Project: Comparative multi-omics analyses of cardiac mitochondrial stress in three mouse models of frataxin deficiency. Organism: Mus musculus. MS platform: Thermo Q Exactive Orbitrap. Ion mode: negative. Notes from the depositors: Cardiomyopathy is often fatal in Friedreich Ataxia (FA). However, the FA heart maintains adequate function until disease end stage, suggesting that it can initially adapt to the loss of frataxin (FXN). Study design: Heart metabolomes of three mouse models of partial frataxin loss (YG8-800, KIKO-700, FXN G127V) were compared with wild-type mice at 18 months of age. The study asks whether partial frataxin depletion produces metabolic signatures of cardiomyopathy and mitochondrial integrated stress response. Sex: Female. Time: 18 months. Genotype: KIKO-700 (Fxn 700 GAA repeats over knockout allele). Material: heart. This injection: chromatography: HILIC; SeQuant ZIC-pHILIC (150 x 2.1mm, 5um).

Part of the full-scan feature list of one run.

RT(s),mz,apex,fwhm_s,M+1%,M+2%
751,485.101,7.0e4,15,-,-
751,621.975,3.9e4,4,-,-
751,438.981,3.6e4,4,-,-
751,231.027,3.1e4,10,-,-
751,421.005,2.9e4,6,-,-
751,640.970,2.6e4,9,-,-
751,662.951,2.0e4,5,-,-
751,216.087,1.9e4,59,-,-
751,738.982,1.7e4,5,-,-
752,124.004,1.3e5,366,-,-
752,402.994,1.1e5,7,-,-
752,444.032,8.4e4,37,-,-
752,424.965,7.1e4,13,-,-
752,353.052,3.2e4,14,-,-
752,695.086,2.9e4,8,-,-
752,396.046,2.8e4,11,-,-
752,181.013,2.0e4,14,-,-
754,542.993,9.0e4,10,-,-
754,237.988,6.9e4,13,-,-
754,139.003,4.5e4,7,-,-
754,138.980,3.8e4,10,-,-
755,298.069,1.2e5,13,-,-
755,151.051,8.9e4,420,-,-
755,176.927,8.4e4,7,-,-
755,236.978,7.8e4,14,-,-
755,392.904,5.1e4,10,-,-
755,242.047,4.5e4,10,-,-
755,889.296,3.2e4,9,-,-
756,134.943,1.4e5,14,-,-
756,326.110,1.2e5,243,-,-
756,684.830,1.2e5,14,-,-
756,203.103,1.2e5,14,-,-
756,189.051,6.6e4,14,-,-
756,292.941,6.6e4,16,-,-
756,154.975,4.6e4,7,-,-
756,448.911,3.8e4,5,-,-
756,245.006,3.5e4,20,-,-
756,140.976,3.4e4,16,-,-
756,184.986,3.3e4,28,-,-
756,148.040,3.1e4,56,-,-
756,334.955,3.0e4,8,-,-
756,632.781,3.0e4,35,-,-
756,122.976,2.9e4,13,-,-
756,116.712,2.9e4,9,-,-
756,155.071,2.6e4,37,-,-
757,782.807,7.0e4,13,-,-
757,880.783,4.9e4,10,-,-
757,115.076,4.5e4,412,-,-
757,178.014,4.5e4,288,-,-
757,273.038,4.0e4,10,-,-
757,301.080,3.7e4,6,-,-
757,624.800,3.6e4,9,-,-
757,371.015,1.5e4,9,-,-
757,73.233,1.5e4,14,-,-
759,322.044,1.1e5,13,-,-
759,534.804,7.4e4,14,-,-
759,496.862,4.4e4,15,-,-
759,436.827,4.4e4,14,-,-
759,840.306,4.2e4,9,-,-
759,428.856,2.9e4,9,-,-
759,978.759,2.9e4,9,-,-
759,145.087,2.8e4,106,-,-
759,296.894,2.7e4,27,-,-
759,187.001,2.4e4,6,-,-
759,116.043,1.5e4,17,-,-
759,215.002,1.5e4,9,-,-
759,316.869,1.3e4,10,-,-
760,96.944,1.2e5,11,-,-
760,176.928,9.2e4,11,-,-
760,398.885,8.6e4,15,-,-
760,420.021,5.2e4,11,-,-
760,168.030,4.6e4,353,-,-
760,514.823,4.6e4,15,-,-
760,190.966,3.2e4,91,-,-
760,202.072,3.0e4,28,-,-
760,490.881,2.6e4,6,-,-
760,199.022,2.5e4,16,-,-
760,190.051,2.2e4,69,-,-
761,127.004,7.9e4,393,-,-
761,132.049,4.0e4,343,-,-
761,338.988,2.7e4,18,-,-
761,176.873,2.5e4,13,-,-
761,191.046,2.0e4,8,-,-
762,102.028,3.7e4,36,-,-
762,192.030,3.2e4,132,-,-
764,114.936,6.2e4,212,-,-
764,261.038,5.5e4,13,-,-
764,513.822,4.7e4,15,-,-
764,146.013,2.4e4,69,-,-
764,118.029,1.9e4,8,-,-
765,804.788,3.5e4,14,-,-
765,154.025,3.4e4,6,-,-
765,902.764,2.1e4,13,-,-
765,162.056,2.0e4,289,-,-
765,172.098,1.9e4,294,-,-
765,96.979,1.7e4,8,-,-
766,706.812,5.0e4,19,-,-
766,359.015,3.5e4,14,-,-
766,198.959,3.1e4,94,-,-
766,111.028,2.6e4,145,-,-
